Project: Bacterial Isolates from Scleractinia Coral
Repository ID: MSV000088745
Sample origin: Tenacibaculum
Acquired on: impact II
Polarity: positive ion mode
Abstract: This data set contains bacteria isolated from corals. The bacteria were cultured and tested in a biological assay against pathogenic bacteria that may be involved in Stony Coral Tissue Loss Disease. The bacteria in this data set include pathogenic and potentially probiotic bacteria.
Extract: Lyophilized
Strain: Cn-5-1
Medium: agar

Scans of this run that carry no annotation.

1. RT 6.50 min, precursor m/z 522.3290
<mz_array>522.3289 204.1019 165.1040 105.0696 84.0812</mz_array>
<intensity_array>72.2 100.0 4.6 56.0 8.3</intensity_array>

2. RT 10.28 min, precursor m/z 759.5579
<mz_array>759.5586 757.5433 441.3322 423.3218 401.2399 319.2342 283.1292 219.1339 201.1233 183.1127 165.1023 119.1174 102.0914 84.0807</mz_array>
<intensity_array>52.2 29.5 7.2 6.2 8.4 27.4 4.8 17.4 100.0 8.2 6.4 4.2 11.2 18.6</intensity_array>

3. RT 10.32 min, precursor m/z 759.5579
<mz_array>759.5576 757.5423 441.3328 423.3215 401.2393 319.2339 283.1291 239.2011 219.1339 201.1232 183.1127 165.1025 102.0912 84.0808</mz_array>
<intensity_array>38.3 31.6 5.8 4.7 9.8 21.0 4.1 4.2 14.4 100.0 8.1 5.9 10.1 17.5</intensity_array>

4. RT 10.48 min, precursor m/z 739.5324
<mz_array>739.5313 423.3212 421.3059 401.2390 324.2897 319.2337 202.1261 201.1231 183.1125 165.1020 102.0911 84.0806</mz_array>
<intensity_array>17.7 7.8 4.1 8.4 5.4 15.5 4.7 100.0 8.1 6.4 9.3 13.7</intensity_array>

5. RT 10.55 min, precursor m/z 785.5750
<mz_array>785.5726 467.3490 449.3370 401.2395 319.2339 283.1284 219.1336 201.1229 183.1126 165.1016 119.1176 102.0913 84.0805</mz_array>
<intensity_array>73.1 7.1 9.7 9.6 27.0 4.1 22.6 100.0 8.7 5.5 4.2 11.8 20.0</intensity_array>

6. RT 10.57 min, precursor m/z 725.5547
<mz_array>725.5532 423.3214 409.3061 401.2395 319.2337 303.2390 223.2058 209.1900 201.1233 185.1284 183.1127 165.1022 102.0913 84.0806</mz_array>
<intensity_array>44.2 10.0 8.9 8.4 14.1 28.1 7.2 12.0 100.0 10.8 12.5 8.1 10.3 19.8</intensity_array>

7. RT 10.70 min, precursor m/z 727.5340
<mz_array>727.5320 725.5522 423.3211 401.2397 319.2340 305.2182 303.2387 223.2055 201.1229 185.1283 183.1126 165.1019 102.0912 84.0806</mz_array>
<intensity_array>55.6 30.5 10.8 7.4 8.2 8.1 23.5 13.2 100.0 9.5 13.9 9.4 10.3 22.7</intensity_array>

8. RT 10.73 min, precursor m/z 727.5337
<mz_array>727.5320 725.5525 423.3214 324.2891 319.2337 305.2174 303.2387 223.2056 201.1229 185.1284 183.1128 165.1020 102.0912 84.0805</mz_array>
<intensity_array>60.9 31.3 12.0 8.6 8.4 9.0 23.8 14.9 100.0 9.4 15.0 9.6 10.1 23.3</intensity_array>

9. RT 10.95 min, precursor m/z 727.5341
<mz_array>727.5312 725.5521 423.3211 324.2895 319.2338 305.2181 303.2387 223.2054 201.1230 185.1284 183.1125 165.1018 102.0913 84.0806</mz_array>
<intensity_array>68.2 31.2 13.6 8.5 8.4 10.7 20.4 16.9 100.0 10.7 13.8 9.3 10.8 24.7</intensity_array>

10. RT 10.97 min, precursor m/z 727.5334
<mz_array>727.5317 725.5511 423.3218 324.2890 305.2185 303.2386 223.2054 201.1231 187.1077 185.1282 183.1126 165.1019 102.0912 84.0806</mz_array>
<intensity_array>67.1 31.9 11.9 8.6 10.1 20.5 17.2 100.0 7.4 11.8 12.5 9.9 10.4 20.7</intensity_array>

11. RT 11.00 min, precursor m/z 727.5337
<mz_array>727.5312 725.5513 423.3218 401.2395 319.2337 305.2180 303.2388 223.2052 201.1230 185.1279 183.1122 165.1020 102.0911 84.0805</mz_array>
<intensity_array>60.4 31.5 11.5 7.2 7.6 10.1 22.3 15.9 100.0 12.9 13.4 8.7 10.7 24.3</intensity_array>

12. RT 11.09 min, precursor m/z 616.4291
<mz_array>616.4263 583.4056 383.2893 284.2579 234.1448 201.1230 165.1025 102.0910 84.0807</mz_array>
<intensity_array>28.2 8.3 41.3 15.4 21.1 100.0 8.5 21.2 11.4</intensity_array>

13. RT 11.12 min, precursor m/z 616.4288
<mz_array>616.4260 583.4048 383.2893 284.2584 234.1447 201.1231 165.1022 102.0913 84.0805</mz_array>
<intensity_array>28.8 8.1 46.7 15.7 23.9 100.0 8.5 23.4 12.3</intensity_array>

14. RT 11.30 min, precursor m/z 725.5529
<mz_array>725.5521 423.3216 407.3260 324.2897 308.2948 303.2387 223.2058 201.1230 185.1281 183.1127 165.1023 102.0909 84.0808</mz_array>
<intensity_array>47.9 11.5 8.1 6.8 8.4 47.2 17.0 100.0 21.2 12.8 8.6 11.1 25.0</intensity_array>

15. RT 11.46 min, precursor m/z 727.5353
<mz_array>727.5344 725.5515 423.3222 401.2402 305.2180 303.2392 223.2061 201.1231 185.1285 183.1125 168.1017 165.1017 102.0914 84.0807</mz_array>
<intensity_array>42.5 25.6 9.2 6.3 8.2 27.5 11.2 100.0 12.7 12.0 7.1 6.7 10.3 20.9</intensity_array>

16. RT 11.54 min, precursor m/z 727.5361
<mz_array>727.5340 725.5516 423.3205 401.2401 305.2180 303.2390 223.2055 201.1233 185.1281 183.1129 168.1018 165.1023 102.0910 84.0807</mz_array>
<intensity_array>40.2 23.5 7.4 6.2 9.1 28.3 10.4 100.0 15.1 11.0 6.2 8.6 9.6 20.9</intensity_array>

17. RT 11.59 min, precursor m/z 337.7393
<mz_array>312.2239 202.1261 201.1231 183.1125 165.1021 149.1324 135.1166 112.0386 109.1014 102.0911 84.0808</mz_array>
<intensity_array>10.1 8.4 100.0 4.0 6.5 4.7 4.3 4.9 4.3 52.3 33.0</intensity_array>

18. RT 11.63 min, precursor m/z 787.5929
<mz_array>787.5876 401.2398 319.2338 219.1341 201.1232 183.1121 154.0854 102.0914 84.0806</mz_array>
<intensity_array>85.1 11.3 27.2 22.5 100.0 8.5 5.2 10.4 19.8</intensity_array>

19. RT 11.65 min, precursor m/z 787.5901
<mz_array>787.5878 469.3636 451.3524 401.2396 319.2337 219.1337 201.1232 183.1123 165.1025 102.0913 84.0806</mz_array>
<intensity_array>77.1 7.1 8.2 9.9 24.0 19.3 100.0 7.5 5.4 11.6 20.5</intensity_array>

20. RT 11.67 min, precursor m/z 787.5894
<mz_array>787.5874 469.3630 451.3512 401.2388 319.2335 219.1339 201.1231 183.1127 165.1030 119.1178 102.0912 84.0805</mz_array>
<intensity_array>82.1 7.9 7.6 9.8 24.6 21.1 100.0 7.7 5.9 4.5 10.2 19.8</intensity_array>

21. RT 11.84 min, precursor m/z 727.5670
<mz_array>727.5646 725.5502 425.3357 401.2391 326.3045 305.2175 303.2389 223.2052 201.1232 185.1284 183.1123 165.1023 102.0914 84.0806</mz_array>
<intensity_array>37.3 13.9 4.6 5.8 5.5 7.7 27.5 5.6 100.0 14.6 8.2 6.5 9.0 17.3</intensity_array>

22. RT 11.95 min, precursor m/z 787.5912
<mz_array>787.5878 469.3631 451.3516 401.2396 319.2335 219.1334 201.1231 183.1125 165.1020 102.0915 84.0807</mz_array>
<intensity_array>90.7 7.5 8.0 10.1 31.1 23.1 100.0 8.8 6.4 12.6 21.4</intensity_array>

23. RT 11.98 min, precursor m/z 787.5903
<mz_array>787.5875 469.3623 451.3531 401.2380 319.2335 219.1338 201.1233 183.1129 165.1022 119.1177 102.0909 84.0806</mz_array>
<intensity_array>78.9 7.1 7.2 9.7 25.9 22.3 100.0 7.7 6.3 4.1 10.3 20.4</intensity_array>

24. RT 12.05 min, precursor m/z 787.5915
<mz_array>787.5871 469.3624 451.3524 401.2394 319.2339 219.1338 201.1227 183.1127 165.1014 102.0913 84.0807</mz_array>
<intensity_array>81.6 6.9 7.2 11.0 26.0 23.6 100.0 7.9 6.5 10.8 20.0</intensity_array>

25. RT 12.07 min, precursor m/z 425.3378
<mz_array>425.3355 201.1234 138.0909 102.0914 84.0806</mz_array>
<intensity_array>19.7 100.0 4.6 30.4 21.1</intensity_array>

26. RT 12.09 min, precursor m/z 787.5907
<mz_array>787.5878 469.3627 451.3513 401.2386 319.2332 219.1333 201.1230 183.1128 165.1020 102.0914 84.0804</mz_array>
<intensity_array>81.1 7.4 7.8 9.6 25.1 23.3 100.0 8.0 6.5 10.4 19.6</intensity_array>

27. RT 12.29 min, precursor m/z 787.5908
<mz_array>787.5880 469.3615 451.3525 401.2393 319.2332 219.1338 201.1229 183.1124 165.1021 102.0910 84.0806</mz_array>
<intensity_array>76.7 6.5 6.6 9.9 26.4 23.0 100.0 7.8 6.3 11.7 22.8</intensity_array>

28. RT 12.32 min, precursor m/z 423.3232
<mz_array>423.3200 201.1233 121.1016 102.0912 84.0806</mz_array>
<intensity_array>38.8 100.0 4.5 34.3 15.1</intensity_array>

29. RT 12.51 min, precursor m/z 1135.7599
<mz_array>1135.7561 656.4568 480.3069 423.3206 325.2735 234.1441 201.1234</mz_array>
<intensity_array>37.0 58.2 32.2 100.0 20.8 38.7 19.8</intensity_array>

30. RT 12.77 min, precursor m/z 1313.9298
<mz_array>658.4728 656.4576 625.4522 623.4369 425.3365 423.3209 401.2391 316.1500 234.1444 201.1229</mz_array>
<intensity_array>89.6 58.1 8.7 6.9 100.0 71.4 6.0 14.0 57.0 19.4</intensity_array>

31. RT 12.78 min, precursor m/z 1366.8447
<mz_array>1366.8340 1364.8251 711.3834 709.3688 707.3737 594.3447</mz_array>
<intensity_array>26.2 10.6 38.9 100.0 5.3 5.8</intensity_array>

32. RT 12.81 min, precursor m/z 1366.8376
<mz_array>1366.8334 1364.8234 711.3831 709.3694 707.3736 594.3435</mz_array>
<intensity_array>35.8 9.3 53.0 100.0 5.4 6.1</intensity_array>

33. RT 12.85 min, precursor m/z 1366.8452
<mz_array>1366.8345 1364.8196 711.3837 709.3691 707.3726 596.3591 594.3441</mz_array>
<intensity_array>33.3 6.4 82.0 100.0 4.9 4.8 6.3</intensity_array>

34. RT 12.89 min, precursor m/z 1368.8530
<mz_array>1368.8484 1366.8354 711.3840 709.3696 596.3575</mz_array>
<intensity_array>23.7 15.4 100.0 50.6 6.7</intensity_array>

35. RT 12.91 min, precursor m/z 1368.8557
<mz_array>1368.8485 1366.8356 711.3843 709.3705 596.3580</mz_array>
<intensity_array>23.1 11.7 100.0 39.8 6.2</intensity_array>

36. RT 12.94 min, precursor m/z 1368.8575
<mz_array>1368.8480 1366.8365 711.3843 709.3713 596.3582</mz_array>
<intensity_array>21.3 9.4 100.0 33.0 6.3</intensity_array>

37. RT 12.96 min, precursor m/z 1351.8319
<mz_array>1351.8225 711.3830 709.3707 695.3654 694.3577 596.3570</mz_array>
<intensity_array>40.8 100.0 23.3 11.0 22.2 6.7</intensity_array>

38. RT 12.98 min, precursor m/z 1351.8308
<mz_array>1351.8210 711.3842 709.3721 695.3645 694.3589 596.3572</mz_array>
<intensity_array>40.6 100.0 24.4 10.2 26.0 5.7</intensity_array>

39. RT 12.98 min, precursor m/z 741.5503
<mz_array>741.5454 319.2347 201.1232 119.1181 102.0911 84.0808</mz_array>
<intensity_array>86.0 20.4 100.0 4.1 11.3 27.9</intensity_array>

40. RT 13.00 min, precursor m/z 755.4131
<mz_array>755.4101 753.4149 640.3845 414.1559 319.2337 272.0444 269.0553 239.0480 201.1228 84.0809</mz_array>
<intensity_array>100.0 4.2 7.8 7.4 3.9 6.2 4.9 3.2 30.2 7.6</intensity_array>

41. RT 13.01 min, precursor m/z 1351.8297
<mz_array>1351.8229 1349.8154 711.3839 709.3701 695.3599 694.3580 596.3565 594.3390</mz_array>
<intensity_array>46.7 7.8 100.0 26.7 11.7 26.2 6.5 4.4</intensity_array>

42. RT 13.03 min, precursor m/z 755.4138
<mz_array>755.4098 753.4138 640.3843 483.1768 414.1547 314.0542 290.0578 281.0571 272.0441 269.0575 255.0413 242.0688 201.1222 84.0808</mz_array>
<intensity_array>100.0 5.0 8.1 3.9 10.4 5.2 3.3 2.2 5.4 4.5 2.9 3.2 17.3 3.8</intensity_array>

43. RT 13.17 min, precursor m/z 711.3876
<mz_array>711.3835 709.3699 596.3567 594.3445 479.2565 257.0574 252.0437 239.0467 84.0810</mz_array>
<intensity_array>100.0 40.2 13.3 4.3 3.9 3.0 3.6 2.9 3.7</intensity_array>

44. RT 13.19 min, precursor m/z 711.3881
<mz_array>711.3836 709.3698 596.3583 594.3464 239.0468 213.0669 84.0802</mz_array>
<intensity_array>100.0 46.4 15.5 7.9 3.3 2.5 3.5</intensity_array>

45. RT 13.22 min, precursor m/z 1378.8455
<mz_array>1378.8375 723.3837 721.3889 709.3689 608.3580</mz_array>
<intensity_array>42.0 100.0 6.0 59.3 5.0</intensity_array>

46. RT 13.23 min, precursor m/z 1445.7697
<mz_array>1445.7620 1443.7679 723.3847 721.3896 608.3589</mz_array>
<intensity_array>45.9 5.0 100.0 6.0 11.8</intensity_array>

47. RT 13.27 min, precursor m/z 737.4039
<mz_array>737.3995 735.3873 622.3741 201.1228 84.0810</mz_array>
<intensity_array>100.0 17.4 13.3 9.8 5.2</intensity_array>

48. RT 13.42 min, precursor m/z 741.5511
<mz_array>741.5465 739.4072 423.3221 319.2353 223.2060 201.1232 183.1128 165.1030 102.0911 84.0807</mz_array>
<intensity_array>79.5 5.7 16.5 19.9 17.9 100.0 17.2 9.4 13.2 25.6</intensity_array>

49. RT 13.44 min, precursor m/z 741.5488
<mz_array>741.5493 423.3219 319.2346 283.1299 223.2061 201.1241 165.1026 102.0915 84.0812 81.0705</mz_array>
<intensity_array>75.4 16.2 21.5 5.0 24.7 100.0 10.6 13.2 23.2 4.3</intensity_array>

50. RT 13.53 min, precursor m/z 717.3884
<mz_array>717.3873 577.5192 575.5023 347.0959 304.0630 250.0527 201.1243 121.1023 84.0812 81.0702</mz_array>
<intensity_array>100.0 8.5 8.6 6.5 6.0 3.5 10.1 2.7 7.6 3.2</intensity_array>

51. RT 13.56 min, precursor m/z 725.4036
<mz_array>725.4005 723.3868 610.3754 449.2823 257.0594 227.0491 201.1234</mz_array>
<intensity_array>100.0 37.3 14.6 2.9 2.7 2.7 3.5</intensity_array>

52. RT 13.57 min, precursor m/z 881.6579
<mz_array>441.3322 423.3234 223.2061 219.1340 201.1235 154.0859 102.0914 84.0809</mz_array>
<intensity_array>100.0 5.8 8.0 17.2 58.7 4.4 5.3 26.1</intensity_array>

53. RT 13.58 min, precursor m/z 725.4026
<mz_array>725.4009 723.3880 707.3912 610.3767 84.0806</mz_array>
<intensity_array>100.0 42.3 5.4 16.1 4.8</intensity_array>

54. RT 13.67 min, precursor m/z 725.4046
<mz_array>725.3992 723.3854 610.3746 84.0806</mz_array>
<intensity_array>100.0 30.7 13.5 5.1</intensity_array>

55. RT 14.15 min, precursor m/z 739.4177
<mz_array>739.4161 737.4022 624.3911 423.3221 319.2353 252.0464 201.1229 165.1013 102.0914 84.0808</mz_array>
<intensity_array>100.0 54.7 15.7 6.5 6.4 4.1 31.0 4.9 2.9 12.5</intensity_array>

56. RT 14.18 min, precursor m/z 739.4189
<mz_array>739.4157 737.4029 624.3896 507.2872 423.3206 319.2341 201.1228 84.0806</mz_array>
<intensity_array>100.0 31.2 13.8 2.8 4.4 6.8 23.2 8.9</intensity_array>

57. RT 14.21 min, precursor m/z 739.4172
<mz_array>739.4166 737.4054 624.3902 319.2340 201.1234 165.1029 84.0809</mz_array>
<intensity_array>100.0 21.4 11.9 6.2 20.3 3.6 8.2</intensity_array>

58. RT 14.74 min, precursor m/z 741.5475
<mz_array>741.5464 319.2344 223.2063 201.1234 119.1185 102.0909 97.1005 84.0804</mz_array>
<intensity_array>95.6 19.9 15.8 100.0 4.3 12.0 5.0 24.9</intensity_array>

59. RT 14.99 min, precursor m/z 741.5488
<mz_array>741.5472 324.2905 319.2357 201.1237 135.1173 102.0915 84.0809</mz_array>
<intensity_array>88.7 8.8 26.4 100.0 4.5 13.0 26.6</intensity_array>

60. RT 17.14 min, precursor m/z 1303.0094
<mz_array>1303.0134 613.5147 549.4871 355.2949 115.0868</mz_array>
<intensity_array>40.3 100.0 7.8 10.7 4.5</intensity_array>
